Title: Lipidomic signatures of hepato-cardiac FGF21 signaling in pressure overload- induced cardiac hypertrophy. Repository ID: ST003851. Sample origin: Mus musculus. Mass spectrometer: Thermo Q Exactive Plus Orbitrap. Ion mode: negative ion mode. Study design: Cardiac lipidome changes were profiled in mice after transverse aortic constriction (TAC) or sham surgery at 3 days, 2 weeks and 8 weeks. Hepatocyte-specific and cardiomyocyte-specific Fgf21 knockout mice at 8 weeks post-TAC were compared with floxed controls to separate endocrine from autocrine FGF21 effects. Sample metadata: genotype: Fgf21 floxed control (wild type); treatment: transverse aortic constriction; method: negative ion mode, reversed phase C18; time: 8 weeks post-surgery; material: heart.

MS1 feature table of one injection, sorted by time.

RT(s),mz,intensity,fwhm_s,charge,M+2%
855,707.6403,8.4e4,3,-,-
855,729.6371,8.5e4,4,-,-
855,221.0242,6.5e4,47,-,-
855,391.0025,6.0e4,12,-,-
856,794.5981,4.0e5,4,1,-
856,670.5920,2.4e5,4,1,-
856,210.8477,1.7e5,5,-,-
856,234.9292,1.4e5,28,-,-
856,784.6238,8.6e4,8,-,-
856,212.9973,7.0e4,15,-,-
857,172.8887,1.0e5,63,-,-
857,870.7048,8.4e4,3,-,-
857,643.0411,7.9e4,348,-,-
857,814.6343,7.7e4,4,-,-
857,235.9305,6.9e4,59,-,-
857,339.0088,9.9e4,50,-,-
857,611.0343,7.9e4,104,-,-
857,451.0392,7.7e4,88,-,-
857,547.0217,7.6e4,103,-,-
857,565.0492,7.1e4,343,-,-
857,551.0337,6.7e4,85,-,-
857,205.0086,6.1e4,74,-,-
857,563.0162,6.0e4,36,-,-
858,218.8751,1.6e5,5,-,-
858,473.2829,1.4e5,5,-,-
858,1310.1219,1.3e5,5,1,-
858,279.1716,1.2e5,8,-,-
858,453.0184,6.5e4,28,-,-
858,633.0377,6.4e4,66,-,-
858,312.1676,6.2e4,128,-,-
858,279.0064,6.1e4,100,-,-
858,326.1842,6.1e4,41,-,-
858,230.9875,6.0e4,29,-,-
858,367.0041,6.0e4,12,-,-
858,397.0116,5.9e4,17,-,-
859,637.5896,4.0e5,4,1,-
859,729.6163,3.7e5,4,1,-
859,173.8813,3.3e5,5,-,-
859,195.8543,3.3e5,6,-,-
859,161.9124,3.2e5,6,-,-
859,170.8321,3.1e5,5,-,-
859,201.8582,2.7e5,46,-,-
859,176.8584,2.6e5,7,-,-
859,218.8773,2.4e5,9,-,-
859,1011.8727,2.4e5,6,1,33
859,210.8479,2.3e5,11,-,-
859,746.6158,2.2e5,7,-,-
859,258.9008,2.1e5,31,-,-
859,163.8391,2.0e5,4,-,-
859,165.8362,1.8e5,4,-,-
859,153.8673,1.8e5,6,-,-
859,168.8351,1.8e5,6,-,-
859,249.8919,1.6e5,16,-,-
859,725.6425,1.6e5,5,-,-
859,155.8644,1.4e5,5,-,-
859,172.8291,1.4e5,6,-,-
859,713.6212,1.4e5,6,-,-
859,197.9056,1.2e5,7,-,-
859,581.5271,1.2e5,5,-,-
859,199.8483,1.2e5,5,-,-
859,219.8323,1.1e5,7,-,-
859,220.8725,9.0e4,6,-,-
859,224.8707,9.0e4,10,-,-
859,236.8415,8.5e4,7,-,-
859,597.0190,8.4e4,13,-,-
859,289.0118,8.3e4,46,-,-
859,671.4671,7.9e4,59,-,-
859,222.8736,7.8e4,8,-,-
859,213.8464,7.2e4,11,-,-
859,152.9102,7.2e4,13,-,-
859,597.0558,7.0e4,23,-,-
859,286.1412,6.5e4,24,-,-
859,410.1627,6.4e4,31,-,-
859,399.0104,6.4e4,14,-,-
859,607.0228,6.2e4,21,-,-
859,347.0139,6.2e4,34,-,-
859,202.8564,6.1e4,50,-,-
859,234.8196,6.1e4,9,-,-
861,706.6364,2.8e5,5,-,-
861,1054.7863,2.7e5,6,1,-
861,1035.7649,1.3e5,7,1,-
861,246.9998,1.2e5,358,-,-
861,447.0277,8.4e4,12,-,-
861,559.0414,6.0e4,26,-,-
862,487.0207,9.3e4,287,-,-
862,234.9996,8.0e4,13,-,-
862,463.0227,7.6e4,39,-,-
862,182.9865,7.5e4,260,-,-
862,163.8885,6.0e4,56,-,-
863,266.1514,5.9e4,64,-,-
865,178.9768,6.2e4,18,-,-
866,184.8888,3.4e5,106,-,-
866,245.8243,2.2e5,56,-,-
866,333.8567,2.1e5,55,-,-
866,887.7237,1.3e5,8,1,-
866,221.8783,1.1e5,86,-,-
866,212.9974,9.3e4,6,-,-
866,431.0163,7.0e4,10,-,-
866,451.0393,6.9e4,9,-,-
866,367.0041,5.9e4,11,-,-
867,176.8583,1.6e5,5,-,-
867,335.8568,1.4e5,55,-,-
867,890.6871,1.3e5,9,1,-
867,723.4985,8.0e4,110,-,-
867,232.9296,6.5e4,19,-,-
868,240.8251,3.2e5,55,-,-
868,779.5993,2.8e5,5,1,18
868,1004.7706,1.1e5,5,1,-
868,161.8883,8.8e4,91,-,-
868,304.8661,6.8e4,53,-,-
869,916.7030,1.4e5,10,1,-
872,828.6502,2.9e5,4,1,-
872,746.6145,1.0e5,10,-,-
872,212.9973,6.5e4,5,-,-
873,684.6074,2.7e5,3,1,30
874,1012.7753,1.8e5,6,1,37
874,1038.7908,6.5e4,7,1,-
874,236.9300,2.1e5,21,-,-
874,238.9321,7.3e4,19,-,-
874,483.0090,6.9e4,63,-,-
875,180.9724,5.9e4,19,-,-
876,1493.9503,1.8e5,6,1,38
876,235.9306,7.9e4,26,-,-
878,293.1798,1.4e5,9,-,-
878,209.0036,6.8e4,20,-,-
879,176.8584,2.8e5,10,-,-
879,771.9818,1.2e5,5,-,-
879,245.0042,7.8e4,18,-,-
879,771.4803,7.6e4,6,-,-
880,511.0402,7.0e4,58,-,-
881,389.0061,6.5e4,79,-,-
881,567.0285,6.1e4,30,-,-
882,581.5271,1.7e5,8,-,-
882,609.5584,1.7e5,8,-,-
882,207.1133,7.2e4,15,-,-
883,1056.8023,3.2e5,5,1,-
883,181.8562,1.8e5,9,-,-
883,410.1628,1.2e5,7,-,-
883,197.9057,1.0e5,4,-,-
883,236.8686,8.0e4,7,-,-
883,189.8605,7.8e4,5,-,-
883,399.0105,7.3e4,187,-,-
884,201.8791,4.3e5,5,-,-
884,197.8514,4.1e5,4,-,-
884,192.8554,4.0e5,4,-,-
884,205.8771,4.0e5,6,-,-
884,219.8748,3.6e5,5,-,-
884,214.8508,3.4e5,9,-,-
884,180.8551,3.3e5,11,-,-
884,211.8494,3.3e5,11,-,-
884,161.9125,3.1e5,6,-,-
884,179.8561,3.1e5,9,-,-
884,170.8322,3.0e5,5,-,-
884,197.8071,2.8e5,6,-,-
884,208.8484,2.8e5,9,-,-
884,163.8392,2.8e5,4,-,-
884,206.8784,2.7e5,5,-,-
884,199.8503,2.6e5,5,-,-
884,214.8459,2.6e5,9,-,-
884,173.8813,2.3e5,4,-,-
884,209.8799,2.3e5,6,-,-
884,195.8544,2.2e5,5,-,-
884,165.8362,2.0e5,4,-,-
884,218.8772,2.0e5,6,-,-
884,184.8577,2.0e5,8,-,-
884,203.8775,1.9e5,6,-,-
884,195.8100,1.9e5,5,-,-
884,168.8352,1.8e5,4,-,-
884,696.6523,1.8e5,4,-,-
884,212.8452,1.7e5,9,-,-
884,178.8554,1.6e5,13,-,-
884,249.8919,1.5e5,5,-,-
884,211.8463,1.5e5,8,-,-
884,172.8292,1.4e5,5,-,-
884,216.8480,1.2e5,8,-,-
884,153.8674,1.2e5,7,-,-
884,220.8726,1.1e5,4,-,-
884,234.8197,1.1e5,7,-,-
884,239.8683,1.1e5,7,-,-
884,237.8675,1.0e5,5,-,-
884,213.8465,9.5e4,10,-,-
884,199.8042,9.2e4,30,-,-
884,396.1470,9.0e4,7,-,-
884,233.8695,8.4e4,9,-,-
884,155.8645,8.0e4,4,-,-
884,152.8854,7.5e4,32,-,-
884,203.0818,6.7e4,12,-,-
884,445.0122,6.3e4,22,-,-
884,541.0312,6.1e4,27,-,-
885,175.0866,7.3e4,40,-,-
886,319.0026,7.4e4,114,-,-
886,653.0452,6.5e4,27,-,-
887,1469.9510,1.8e5,7,1,-
887,212.9974,7.9e4,17,-,-
887,206.9879,6.7e4,98,-,-
887,453.0189,6.1e4,18,-,-
888,321.0181,8.5e4,99,-,-
888,230.9883,7.4e4,20,-,-
888,385.0314,7.3e4,36,-,-
888,627.0294,5.9e4,52,-,-
889,708.6524,3.5e5,4,1,-
889,268.9858,8.4e4,27,-,-
889,353.2164,7.9e4,91,-,-
889,659.0361,5.9e4,17,-,-
890,383.0156,9.7e4,325,-,-
890,545.0260,7.7e4,23,-,-
890,263.0115,6.3e4,21,-,-
890,669.0403,6.1e4,6,-,-
891,747.4807,2.6e5,6,2,-
891,621.0386,5.9e4,30,-,-
892,413.0261,7.5e4,79,-,-
892,367.0043,7.4e4,33,-,-
892,317.0071,7.1e4,15,-,-
892,569.0244,6.3e4,54,-,-
892,397.2274,6.3e4,21,-,-
892,381.0202,7.5e4,62,-,-
892,421.0122,6.4e4,94,-,-
892,597.0561,6.3e4,26,-,-
892,1032.8019,6.1e4,4,-,-
893,859.5888,2.0e5,14,-,-
893,293.1798,1.3e5,42,-,-
893,843.5938,8.6e4,13,-,-
893,332.8561,6.9e4,6,-,-
894,158.8919,2.7e5,8,-,-
894,583.0400,8.0e4,347,-,-
894,839.6200,7.8e4,12,-,-
894,230.9878,7.7e4,13,-,-
894,338.8583,7.2e4,5,-,-
895,213.8464,7.2e4,5,-,-
896,205.8771,1.5e5,7,-,-
896,557.0257,6.6e4,38,-,-
896,232.9296,6.4e4,8,-,-
896,244.8971,1.6e5,4,-,-
896,198.9035,7.2e4,4,-,-
896,315.0278,6.2e4,11,-,-
897,210.8480,3.7e5,8,-,-
897,176.8584,3.0e5,8,-,-
897,208.8485,1.5e5,9,-,-
897,1040.8070,1.1e5,4,1,-
897,1395.9338,1.0e5,5,1,-
897,247.8923,8.0e4,4,-,-
897,217.8777,6.9e4,4,-,-
897,209.8799,6.8e4,8,-,-
899,474.2864,7.7e4,8,-,-
899,269.0023,7.0e4,39,-,-
899,541.0509,6.9e4,30,-,-
899,481.0131,6.7e4,69,-,-
899,509.0444,6.6e4,92,-,-
900,605.0267,6.5e4,35,-,-
900,657.0571,6.2e4,49,-,-
901,673.0519,6.4e4,40,-,-
901,623.0544,6.0e4,82,-,-
901,651.0491,6.0e4,15,-,-
901,746.6155,2.9e5,7,1,-
901,473.2829,2.2e5,7,-,-
901,725.6423,2.2e5,9,1,-
901,1469.9478,2.1e5,8,1,-
901,1027.8674,6.7e4,10,1,-
902,601.0311,7.1e4,342,-,-
902,659.0358,6.2e4,26,-,-
902,559.0214,6.2e4,3,-,-
902,451.0393,7.8e4,42,-,-
903,180.9884,1.1e5,91,-,-
903,423.0084,8.7e4,65,-,-
903,722.6678,8.2e4,3,-,-
903,245.0042,7.8e4,49,-,-
903,187.0966,7.1e4,20,-,-
903,655.0611,6.8e4,13,-,-
903,573.0571,6.2e4,28,-,-
903,639.0295,6.1e4,28,-,-
904,611.0344,7.8e4,243,-,-
904,709.6474,6.7e4,11,-,-
904,555.0295,6.7e4,45,-,-
904,449.0070,6.3e4,28,-,-
904,477.0381,7.6e4,27,-,-
904,635.0542,7.0e4,12,-,-
904,713.0458,7.0e4,10,-,-
904,603.0480,6.6e4,46,-,-
904,353.0048,6.2e4,18,-,-
904,617.0452,6.0e4,7,-,-
904,569.0450,5.9e4,6,-,-
905,559.0414,7.5e4,186,-,-
905,303.0075,7.0e4,25,-,-
905,513.0193,6.7e4,41,-,-
905,595.0231,6.2e4,112,-,-
906,230.9880,7.5e4,13,-,-
906,748.9900,6.3e4,5,-,-
906,334.9980,6.0e4,7,-,-
906,369.0362,7.5e4,122,-,-
906,445.0321,7.5e4,18,-,-
906,637.0331,6.8e4,59,-,-
907,212.9973,7.7e4,15,-,-
907,619.0422,6.5e4,38,-,-
907,591.0478,6.5e4,142,-,-
908,571.0415,6.2e4,30,-,-
909,162.8873,6.8e4,41,-,-
909,169.0071,6.3e4,92,-,-
909,569.0247,6.2e4,49,-,-
909,663.0485,6.0e4,18,-,-
910,479.0340,7.4e4,173,-,-
910,395.0154,6.3e4,72,-,-
911,158.8919,3.0e5,17,-,-
911,368.9997,8.6e4,114,-,-
911,258.9009,7.2e4,10,-,-
911,661.0323,6.5e4,42,-,-
911,161.8883,6.5e4,27,-,-
912,242.9057,1.7e5,13,-,-
912,236.9300,1.7e5,35,-,-
912,843.5939,8.1e4,15,1,-
912,235.9306,7.1e4,12,-,-
912,172.8887,7.1e4,18,-,-
912,238.9321,7.0e4,36,-,-
912,327.0079,6.1e4,13,-,-
913,197.8514,6.5e4,5,-,-
913,232.9296,6.1e4,7,-,-
914,244.8971,4.0e5,6,-,-
914,198.9035,1.8e5,6,-,-
914,217.8777,1.6e5,6,-,-
914,247.8923,1.2e5,6,-,-
914,197.8071,1.1e5,5,-,-
914,171.8842,1.0e5,6,-,-
914,239.8682,7.5e4,6,-,-
914,170.8322,6.2e4,5,-,-
914,190.8584,9.6e4,6,-,-
914,219.0045,8.7e4,48,-,-
915,208.8485,2.2e5,10,-,-
915,194.9878,7.3e4,109,-,-
915,599.0354,6.5e4,28,-,-
916,1423.9668,1.6e5,7,1,51
916,539.0351,6.3e4,134,-,-
916,323.0138,1.1e5,104,-,-
916,230.9881,7.4e4,10,-,-
916,527.0351,7.1e4,65,-,-
916,399.0270,6.7e4,24,-,-
916,427.0214,6.0e4,13,-,-
917,551.0336,8.3e4,43,-,-
917,152.8854,7.5e4,24,-,-
917,1471.9635,1.4e5,7,1,-
917,274.9960,6.9e4,92,-,-
917,605.0440,6.6e4,7,-,-
918,724.4878,1.3e5,5,2,-
918,746.6151,1.3e5,8,-,-
918,431.0164,6.9e4,82,-,-
918,509.0246,6.7e4,46,-,-
918,317.0064,6.6e4,18,-,-
918,335.0141,6.3e4,19,-,-
919,467.0339,6.6e4,26,-,-
919,276.9916,6.1e4,11,-,-
919,725.4910,7.3e4,6,-,-
921,511.0400,8.3e4,46,-,-
921,230.9880,6.4e4,19,-,-
921,373.0109,1.2e5,120,-,-
921,262.9952,8.4e4,86,-,-
921,501.0365,8.4e4,164,-,-
921,367.0205,7.4e4,145,-,-
921,641.0452,7.0e4,68,-,-
921,609.0387,6.9e4,125,-,-
921,431.0327,6.5e4,18,-,-
921,381.2327,6.1e4,48,-,-
921,237.1242,6.1e4,15,-,-
921,601.0515,5.9e4,5,-,-
923,689.0450,7.1e4,5,-,-
924,199.8501,1.2e5,9,-,-
925,176.8584,3.8e5,22,-,-
925,158.8919,2.2e5,7,-,-
925,193.0974,6.3e4,9,-,-
926,609.5581,1.7e5,10,1,-
926,709.6479,6.5e4,18,-,-
926,217.0977,6.1e4,5,-,-
930,209.0035,6.9e4,71,-,-
931,293.1797,1.0e5,10,-,-
931,335.8568,9.1e4,68,-,-
931,321.0182,7.2e4,112,-,-
931,172.8887,6.8e4,20,-,-
931,453.0185,8.0e4,51,-,-
931,230.9313,7.8e4,8,-,-
931,483.0456,7.0e4,26,-,-
931,485.0248,6.6e4,150,-,-
931,589.0320,6.2e4,9,-,-
931,613.0511,5.9e4,25,-,-
933,249.1244,6.1e4,11,-,-
933,175.0866,7.6e4,97,-,-
934,175.8877,8.0e4,36,-,-
934,1425.9824,7.1e4,6,-,-
935,543.0469,6.8e4,98,-,-
936,385.0313,7.3e4,60,-,-
937,176.8584,3.6e5,11,-,-
937,365.0249,9.0e4,110,-,-
937,264.9908,6.9e4,217,-,-
937,629.0254,6.2e4,96,-,-
937,413.0059,5.9e4,23,-,-
937,1478.0127,1.8e5,7,1,43
937,403.0214,7.6e4,41,-,-
937,633.0376,6.4e4,23,-,-
937,513.0361,6.1e4,29,-,-
938,415.0216,1.1e5,28,-,-
938,212.9974,8.9e4,35,-,-
938,673.4824,8.1e4,88,-,-
938,449.0069,7.8e4,9,-,-
938,245.0041,6.6e4,52,-,-
